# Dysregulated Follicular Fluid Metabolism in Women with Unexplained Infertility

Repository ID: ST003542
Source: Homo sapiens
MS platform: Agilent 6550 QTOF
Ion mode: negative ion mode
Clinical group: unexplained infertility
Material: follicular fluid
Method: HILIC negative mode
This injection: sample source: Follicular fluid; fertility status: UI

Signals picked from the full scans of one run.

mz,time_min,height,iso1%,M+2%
354.996,13.06,6.8e2,-,-
177.902,13.06,5.0e2,-,-
135.006,13.06,5.0e2,-,-
424.998,13.06,4.6e2,-,-
468.377,13.06,4.0e2,-,-
156.866,13.06,3.7e2,-,-
441.006,13.06,3.6e2,-,-
568.360,13.07,9.5e2,-,-
284.992,13.07,9.2e2,-,-
282.041,13.07,9.1e2,-,-
347.098,13.07,7.1e2,-,-
100.945,13.07,4.9e2,-,-
535.400,13.07,4.4e2,-,-
100.011,13.07,4.1e2,-,-
206.012,13.07,3.5e2,-,-
300.999,13.09,1.0e3,-,-
371.011,13.09,8.2e2,-,-
525.270,13.09,7.6e2,-,-
379.004,13.09,7.5e2,-,-
104.996,13.09,6.6e2,-,-
257.924,13.09,4.1e2,-,-
439.339,13.09,3.5e2,-,-
272.998,13.11,1.1e3,-,-
345.013,13.11,1.1e3,-,-
302.994,13.11,9.9e2,-,-
336.992,13.11,9.9e2,-,-
212.997,13.11,9.1e2,-,-
129.018,13.11,8.5e2,-,-
213.021,13.11,8.5e2,-,-
375.000,13.11,7.0e2,-,-
110.032,13.11,6.3e2,-,-
313.238,13.11,5.0e2,-,-
181.838,13.11,4.5e2,-,-
103.000,13.11,3.8e2,-,-
365.003,13.15,9.3e2,-,-
312.997,13.15,7.8e2,-,-
449.302,13.15,4.9e2,-,-
429.010,13.15,4.1e2,-,-
194.989,13.16,1.1e3,-,-
120.990,13.16,1.0e3,-,-
371.002,13.16,7.3e2,-,-
180.063,13.16,7.1e2,-,-
207.051,13.16,5.5e2,-,-
288.991,13.18,9.2e2,-,-
274.051,13.18,7.5e2,-,-
437.054,13.18,6.4e2,-,-
345.207,13.18,5.5e2,-,-
298.992,13.22,9.7e2,-,-
270.989,13.22,9.6e2,-,-
258.994,13.22,8.6e2,-,-
448.061,13.22,8.3e2,-,-
445.010,13.22,6.1e2,-,-
405.004,13.22,5.4e2,-,-
421.007,13.22,4.8e2,-,-
433.067,13.25,1.1e3,-,-
234.993,13.25,1.0e3,-,-
262.993,13.25,9.9e2,-,-
297.020,13.25,7.2e2,-,-
427.017,13.25,4.6e2,-,-
371.907,13.25,4.4e2,-,-
654.277,13.25,4.3e2,-,-
411.007,13.25,4.2e2,-,-
463.302,13.25,3.5e2,-,-
507.369,13.25,2.9e2,-,-
282.036,13.27,6.7e2,-,-
193.054,13.27,4.8e2,-,-
538.419,13.27,4.0e2,-,-
231.031,13.27,3.4e2,-,-
440.992,13.27,3.2e2,-,-
309.176,13.27,3.2e2,-,-
447.347,13.29,7.8e2,-,-
387.005,13.29,6.8e2,-,-
419.078,13.29,6.4e2,-,-
139.003,13.29,5.3e2,-,-
409.014,13.29,4.9e2,-,-
465.013,13.29,4.9e2,-,-
115.002,13.29,4.8e2,-,-
356.994,13.30,8.2e2,-,-
185.001,13.30,5.8e2,-,-
465.357,13.30,5.7e2,-,-
407.005,13.30,5.1e2,-,-
479.338,13.30,4.7e2,-,-
313.164,13.30,4.5e2,-,-
369.002,13.32,1.1e3,-,-
324.999,13.32,1.1e3,-,-
339.005,13.32,1.0e3,-,-
200.997,13.32,9.2e2,-,-
300.991,13.32,8.9e2,-,-
176.010,13.32,8.3e2,-,-
279.007,13.32,8.2e2,-,-
209.003,13.32,7.5e2,-,-
211.000,13.32,6.7e2,-,-
253.826,13.32,5.7e2,-,-
148.986,13.32,5.2e2,-,-
645.241,13.32,4.9e2,-,-
465.353,13.32,4.9e2,-,-
159.027,13.32,4.8e2,-,-
483.368,13.32,4.3e2,-,-
156.865,13.32,4.1e2,-,-
135.045,13.32,3.3e2,-,-
146.987,13.34,9.6e2,-,-
178.816,13.34,7.1e2,-,-
153.018,13.34,7.1e2,-,-
220.776,13.34,6.4e2,-,-
258.818,13.34,6.3e2,-,-
184.986,13.34,5.8e2,-,-
186.872,13.34,5.4e2,-,-
134.024,13.34,5.0e2,-,-
468.376,13.34,3.2e2,-,-
278.997,13.35,8.9e2,-,-
328.998,13.35,8.4e2,-,-
254.045,13.35,8.0e2,-,-
431.009,13.35,5.3e2,-,-
179.839,13.35,4.4e2,-,-
461.011,13.35,3.3e2,-,-
383.006,13.37,6.9e2,-,-
217.850,13.37,6.9e2,-,-
190.014,13.37,6.1e2,-,-
167.015,13.37,5.9e2,-,-
323.015,13.37,5.8e2,-,-
497.278,13.37,5.2e2,-,-
509.277,13.37,5.0e2,-,-
234.003,13.37,4.7e2,-,-
241.756,13.37,3.1e2,-,-
349.001,13.41,1.0e3,-,-
375.002,13.41,6.9e2,-,-
360.999,13.41,6.0e2,-,-
405.014,13.41,5.0e2,-,-
460.079,13.41,3.7e2,-,-
335.929,13.41,3.4e2,-,-
342.028,13.41,2.9e2,-,-
244.990,13.44,1.1e3,-,-
361.239,13.44,6.1e2,-,-
419.008,13.44,5.9e2,-,-
569.364,13.44,4.3e2,-,-
200.805,13.44,3.7e2,-,-
240.992,13.46,1.1e3,-,-
228.991,13.46,1.0e3,-,-
331.003,13.46,9.4e2,-,-
256.822,13.46,6.8e2,-,-
156.993,13.46,6.3e2,-,-
196.811,13.46,5.8e2,-,-
499.292,13.46,3.7e2,-,-
389.000,13.48,8.5e2,-,-
285.041,13.48,6.2e2,-,-
135.005,13.48,5.9e2,-,-
327.029,13.48,5.8e2,-,-
127.002,13.51,9.6e2,-,-
147.008,13.51,9.6e2,-,-
348.996,13.51,8.3e2,-,-
145.011,13.51,8.0e2,-,-
270.981,13.51,7.9e2,-,-
108.021,13.51,6.9e2,-,-
465.357,13.51,4.8e2,-,-
119.022,13.51,4.5e2,-,-
261.811,13.51,4.3e2,-,-
636.061,13.51,3.5e2,-,-
282.040,13.53,9.9e2,-,-
350.999,13.53,9.4e2,-,-
356.993,13.53,9.1e2,-,-
329.004,13.53,7.2e2,-,-
260.729,13.53,5.2e2,-,-
447.335,13.53,3.2e2,-,-
436.086,13.53,2.7e2,-,-
264.988,13.55,1.1e3,-,-
260.992,13.55,8.4e2,-,-
171.017,13.55,7.1e2,-,-
384.998,13.55,5.7e2,-,-
154.947,13.55,3.7e2,-,-
465.016,13.55,3.5e2,-,-
102.999,13.55,3.1e2,-,-
262.994,13.56,8.8e2,-,-
379.002,13.56,6.9e2,-,-
274.047,13.56,6.7e2,-,-
161.006,13.56,6.1e2,-,-
238.988,13.56,5.8e2,-,-
359.001,13.56,5.7e2,-,-
687.192,13.56,5.7e2,-,-
189.036,13.56,3.7e2,-,-
222.813,13.56,3.4e2,-,-
161.843,13.56,3.3e2,-,-
300.999,13.58,9.8e2,-,-
223.125,13.58,7.2e2,-,-
176.043,13.58,6.1e2,-,-
437.052,13.58,5.8e2,-,-
371.102,13.58,4.9e2,-,-
423.003,13.58,4.8e2,-,-
239.088,13.58,4.5e2,-,-
180.815,13.58,4.5e2,-,-
325.236,13.58,4.3e2,-,-
231.931,13.58,4.0e2,-,-
202.053,13.58,3.9e2,-,-
489.014,13.58,3.0e2,-,-
294.996,13.63,8.0e2,-,-
146.024,13.63,7.5e2,-,-
257.069,13.63,5.4e2,-,-
427.015,13.63,5.2e2,-,-
463.340,13.63,5.0e2,-,-
258.732,13.63,4.9e2,-,-
319.999,13.63,4.0e2,-,-
256.817,13.63,3.9e2,-,-
540.330,13.63,3.8e2,-,-
259.921,13.63,2.8e2,-,-
302.989,13.64,1.1e3,-,-
336.995,13.64,1.0e3,-,-
222.995,13.64,8.1e2,-,-
259.002,13.64,7.9e2,-,-
158.984,13.64,6.7e2,-,-
481.353,13.64,6.4e2,-,-
173.830,13.64,6.0e2,-,-
128.036,13.64,4.8e2,-,-
508.341,13.64,3.8e2,-,-
118.993,13.64,3.6e2,-,-
112.039,13.64,2.5e2,-,-
327.001,13.66,9.2e2,-,-
151.000,13.66,9.0e2,-,-
317.094,13.66,8.9e2,-,-
330.998,13.66,7.6e2,-,-
322.995,13.66,7.4e2,-,-
347.223,13.66,6.5e2,-,-
161.044,13.66,6.3e2,-,-
343.995,13.66,5.8e2,-,-
327.181,13.66,5.8e2,-,-
447.346,13.66,5.4e2,-,-
379.008,13.66,5.4e2,-,-
393.006,13.66,5.1e2,-,-
196.875,13.66,4.5e2,-,-
425.009,13.66,4.2e2,-,-
268.121,13.66,4.0e2,-,-
241.754,13.66,3.3e2,-,-
317.023,13.68,1.1e3,-,-
369.002,13.68,1.1e3,-,-
200.994,13.68,8.1e2,-,-
381.010,13.68,7.8e2,-,-
157.866,13.68,7.6e2,-,-
363.007,13.68,7.0e2,-,-
365.002,13.68,6.9e2,-,-
330.921,13.68,5.8e2,-,-
178.816,13.68,4.5e2,-,-
129.018,13.71,9.1e2,-,-
371.005,13.71,5.9e2,-,-
443.016,13.71,4.5e2,-,-
332.917,13.71,4.1e2,-,-
324.997,13.73,1.0e3,-,-
228.992,13.73,9.6e2,-,-
223.134,13.73,9.2e2,-,-
190.014,13.73,7.8e2,-,-
185.003,13.73,6.6e2,-,-
431.005,13.73,5.1e2,-,-
439.341,13.73,4.7e2,-,-
300.015,13.73,3.5e2,-,-
197.000,13.75,9.5e2,-,-
223.835,13.75,9.1e2,-,-
153.018,13.75,5.8e2,-,-
689.190,13.75,5.6e2,-,-
285.037,13.75,5.3e2,-,-
268.126,13.75,4.4e2,-,-
401.077,13.75,4.3e2,-,-
166.833,13.75,4.1e2,-,-
233.066,13.76,1.0e3,-,-
210.976,13.76,1.0e3,-,-
145.014,13.76,9.3e2,-,-
128.010,13.76,8.1e2,-,-
236.994,13.76,8.1e2,-,-
433.014,13.76,6.5e2,-,-
483.368,13.76,4.7e2,-,-
263.087,13.76,3.6e2,-,-
100.926,13.76,3.0e2,-,-
481.010,13.76,3.0e2,-,-
383.005,13.78,8.0e2,-,-
288.995,13.78,7.8e2,-,-
354.999,13.78,7.5e2,-,-
465.245,13.78,7.0e2,44,-
258.820,13.78,6.6e2,-,-
177.904,13.78,6.4e2,-,-
391.094,13.78,5.6e2,-,-
340.204,13.78,5.3e2,-,-
145.009,13.78,4.9e2,-,-
159.025,13.78,4.6e2,-,-
279.233,13.78,4.5e2,-,-
463.022,13.78,4.0e2,-,-
138.019,13.78,3.9e2,-,-
460.997,13.78,3.8e2,-,-
405.018,13.78,3.7e2,-,-
242.851,13.78,3.4e2,-,-
535.400,13.78,3.0e2,-,-
331.002,13.82,1.0e3,-,-
147.028,13.82,5.4e2,-,-
156.864,13.82,4.1e2,-,-
436.994,13.82,4.0e2,-,-
346.090,13.86,9.0e2,-,-
223.099,13.86,6.2e2,-,-
481.277,13.86,5.1e2,-,-
193.053,13.86,4.7e2,-,-
119.023,13.86,4.1e2,-,-
460.077,13.86,3.8e2,-,-
266.988,13.88,1.1e3,-,-
100.944,13.88,8.0e2,-,-
307.000,13.88,8.0e2,-,-
137.891,13.88,7.1e2,-,-
224.998,13.88,7.0e2,-,-
310.991,13.88,6.9e2,-,-
347.095,13.88,6.6e2,-,-
445.069,13.88,6.3e2,-,-
272.993,13.90,1.1e3,-,-
196.995,13.90,1.0e3,-,-
363.000,13.90,6.3e2,-,-
339.253,13.90,5.6e2,-,-
411.007,13.90,5.4e2,-,-
164.008,13.90,3.3e2,-,-
188.034,13.90,3.3e2,-,-
187.941,13.90,3.3e2,-,-
508.340,13.90,3.2e2,-,-
287.000,13.91,1.0e3,-,-
222.991,13.91,8.7e2,-,-
307.004,13.91,8.0e2,-,-
347.007,13.91,7.6e2,-,-
397.005,13.91,7.2e2,-,-
394.996,13.91,5.9e2,-,-
429.021,13.91,5.2e2,-,-
125.995,13.91,3.1e2,-,-
230.989,13.93,1.1e3,-,-
234.992,13.93,1.1e3,-,-
242.991,13.93,1.1e3,-,-
300.991,13.93,1.0e3,-,-
236.998,13.93,9.3e2,-,-
334.993,13.93,7.5e2,-,-
292.119,13.93,7.1e2,-,-
339.005,13.93,6.7e2,-,-
419.018,13.93,6.5e2,-,-
461.014,13.93,4.7e2,-,-
440.997,13.93,4.4e2,-,-
128.038,13.93,4.4e2,-,-
381.019,13.93,4.3e2,-,-
108.991,13.93,4.1e2,-,-
519.401,13.93,3.3e2,-,-
252.991,13.97,1.1e3,-,-
366.997,13.97,8.3e2,-,-
255.231,13.97,7.7e2,-,-
399.008,13.97,6.5e2,-,-
299.150,13.97,3.9e2,-,-
223.838,14.01,8.3e2,-,-
276.992,14.01,7.0e2,-,-
313.168,14.01,4.3e2,-,-
268.127,14.01,3.8e2,-,-
231.929,14.01,3.2e2,-,-
351.005,14.05,1.1e3,-,-
528.232,14.05,9.1e2,-,-
333.008,14.05,8.7e2,-,-
164.995,14.05,6.4e2,-,-
437.006,14.05,5.8e2,-,-
393.023,14.05,5.3e2,-,-
148.988,14.05,3.9e2,-,-
441.019,14.05,3.9e2,-,-
280.824,14.07,1.1e3,-,-
278.992,14.07,1.0e3,-,-
322.991,14.07,8.6e2,-,-
332.997,14.07,8.0e2,-,-
387.004,14.07,7.1e2,-,-
132.897,14.07,7.0e2,-,-
251.039,14.07,6.7e2,-,-
448.060,14.07,5.2e2,-,-
481.283,14.07,4.9e2,-,-
434.069,14.07,4.2e2,-,-
447.336,14.07,4.1e2,-,-
511.302,14.07,4.0e2,-,-
270.984,14.08,8.4e2,-,-
347.090,14.08,7.8e2,-,-
176.874,14.08,6.5e2,-,-
222.815,14.08,6.2e2,-,-
486.281,14.08,5.8e2,-,-
208.935,14.08,5.5e2,-,-
166.833,14.08,5.3e2,-,-
128.035,14.08,4.6e2,-,-
425.022,14.08,4.3e2,-,-
259.918,14.08,3.9e2,-,-
343.990,14.08,3.8e2,-,-
266.999,14.10,9.8e2,-,-
304.992,14.10,7.6e2,-,-
465.247,14.10,6.1e2,-,-
386.997,14.10,5.9e2,-,-
112.985,14.10,5.4e2,-,-
376.990,14.10,5.2e2,-,-
324.074,14.10,5.0e2,-,-
216.087,14.10,3.8e2,-,-
176.826,14.14,9.4e2,-,-
185.843,14.14,9.0e2,-,-
213.003,14.14,7.8e2,-,-
104.995,14.14,6.7e2,-,-
101.024,14.14,5.6e2,-,-
391.095,14.14,5.2e2,-,-
230.056,14.14,4.8e2,-,-
437.327,14.14,4.6e2,-,-
361.085,14.14,4.3e2,-,-
416.128,14.14,4.1e2,-,-
122.025,14.14,3.6e2,-,-
530.230,14.18,1.0e3,36,-
127.004,14.18,8.2e2,-,-
312.993,14.18,6.4e2,-,-
479.338,14.18,3.9e2,-,-
